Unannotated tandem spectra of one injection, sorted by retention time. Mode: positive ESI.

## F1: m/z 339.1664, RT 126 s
180.0768 100
339.1656 15
90.9765 13
134.0715 10
181.0804 8
290.2588 5
117.8636 5
301.0350 5
174.0743 4

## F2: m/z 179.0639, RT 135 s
179.0638 100
163.0323 22
164.0401 17
111.9684 14
139.9635 5
84.9597 2
129.9792 2
155.9744 2
62.9139 1
88.9524 1
70.9419 1
57.9088 1
63.0132 1

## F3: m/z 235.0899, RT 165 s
113.0597 100
235.0897 54
165.0481 36
164.0401 10
90.9766 10
213.9224 7
166.0516 7
187.8067 4
147.0391 4
107.9663 4
68.9143 3
63.0837 3

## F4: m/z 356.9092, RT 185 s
90.9766 100
220.9344 76
288.9216 35
89.0597 7
348.7792 6
169.1490 5
129.9936 5
59.9778 5
74.0541 5
76.9423 4

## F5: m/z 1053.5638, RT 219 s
148.0040 100
413.2661 22
395.2557 18
538.2809 18
502.2587 8
520.2697 7
337.2518 6
414.2695 6
396.2581 5
484.2481 5
126.0221 5
539.2843 5
462.2661 5
338.2555 4
503.2639 4
463.2704 4
464.2673 4
319.2417 4
377.2459 3
359.2347 3
295.2052 3
485.2553 3
853.7739 2
517.3062 2
228.1466 2
775.4213 2
1032.3282 2
581.8015 2
433.4210 2
372.1848 2

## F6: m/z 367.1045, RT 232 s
203.0639 100
205.0796 24
90.9766 11
145.0887 10
204.0680 9
362.7137 5
170.9185 4
80.9479 4
93.8632 4
168.9789 4
50.9844 4
59.0905 3

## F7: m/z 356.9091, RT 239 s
90.9766 100
220.9345 62
288.9219 33
266.3177 6
289.9259 4
101.9615 4
74.0585 3

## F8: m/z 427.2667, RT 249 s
427.2662 100
90.9767 12
218.0791 8
193.8775 7
178.9148 7
399.7910 6
97.0783 6
207.9822 6
75.0383 6

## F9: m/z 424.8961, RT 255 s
90.9766 100
220.9345 68
288.9219 28
336.1786 7
271.9129 6
323.8349 5
405.9994 5
211.9331 5
139.1298 5
155.8969 5
125.1614 5
67.0546 4
84.0138 4

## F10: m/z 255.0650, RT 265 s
255.0649 100
89.0597 6
137.0958 5
121.1016 5
95.0854 4
239.1488 4
159.1166 4
97.0648 4
69.0703 4
232.9274 4
81.0699 3
123.0806 3
181.0528 3
182.8298 3
127.8685 3
109.1365 3
115.0109 2
132.9023 2
172.8305 2
71.0494 2
73.0058 2
52.9521 2
59.9585 2

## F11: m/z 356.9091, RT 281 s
90.9766 100
220.9344 80
288.9215 28
137.0464 7
91.8900 6
166.0393 5
253.1274 5
272.2735 5
201.8555 4
87.9903 4
85.0287 4
327.9530 4
89.9381 4
83.0217 3

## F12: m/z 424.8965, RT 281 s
90.9766 100
220.9345 64
288.9220 31
244.7334 6
388.3343 6
185.2321 5
349.0887 5
403.9729 5
115.9258 5
91.9798 5
193.8743 5
306.1795 5
127.0830 4
276.2560 4
80.9480 4
178.1851 4
85.8721 4
53.9338 4
63.0408 4

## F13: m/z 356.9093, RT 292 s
90.9766 100
220.9344 48
288.9219 22
149.0960 9
133.0649 6
158.9639 4
350.9230 4
80.9480 4
91.9799 4
166.0752 4
321.0838 4
71.0020 3
69.0701 3
199.1409 3
101.8525 3
109.9682 3
70.8978 3
92.0340 3
81.0753 3

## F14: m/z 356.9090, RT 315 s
90.9766 100
220.9343 56
288.9216 25
154.1559 7
335.8752 7
353.3776 5
157.0672 5
102.9886 5

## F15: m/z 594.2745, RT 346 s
465.2345 100
167.9797 96
526.2883 71
466.2383 22
124.9377 17
184.0738 14
527.2904 11
62.9820 8
486.8465 8
536.0795 7
106.0724 7
193.8823 7
425.3799 7
51.0298 6
336.0176 6
378.9117 6
104.0885 6
71.9999 6
325.8196 6
69.9714 6
129.9332 5
77.0355 5
52.0606 4

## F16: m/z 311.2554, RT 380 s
311.2555 100
90.9767 10
107.9668 5
91.8892 5
184.8891 5
106.9507 3
300.2807 2
66.9570 2
107.9482 2
171.9713 2

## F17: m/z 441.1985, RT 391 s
373.2112 100
374.2148 26
90.9766 19
86.0964 4
158.9641 4
133.0860 2
293.3439 2
199.7793 2
79.9637 2

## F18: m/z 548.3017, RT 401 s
119.0856 100
133.0651 16
120.0890 12
263.1279 10
511.4417 7
412.1681 6
233.9352 6
236.7447 6
391.8690 5
118.1313 5
179.1873 5
83.0597 5
151.0089 5
58.0027 5
75.9599 4

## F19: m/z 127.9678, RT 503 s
86.0064 100
111.9683 67
77.0012 55
84.9598 7
118.0350 7
112.9668 7
86.9411 6
100.0242 6
118.9674 4
85.0069 4
95.0117 4
104.9518 4
116.9719 4
82.0140 3
84.0446 3
98.0137 3
86.9559 3
86.9930 3
85.0510 3
89.0084 3
105.0035 3
88.9526 2
59.9307 2
110.0089 2
85.9632 2

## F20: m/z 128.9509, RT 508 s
87.0040 100
113.9637 81
77.9989 68
86.0064 7
111.9684 6
77.0012 4
112.9668 3
96.0092 2

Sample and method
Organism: Mus sp.
Instrument: Q Exactive
Preparation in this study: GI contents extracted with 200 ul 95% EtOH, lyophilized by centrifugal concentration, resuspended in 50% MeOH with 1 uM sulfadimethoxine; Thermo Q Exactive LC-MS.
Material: small intestine lumen contents
Study: Mice GI lumen contents
Tags: Metabolomics, Mice, Mice GI contents
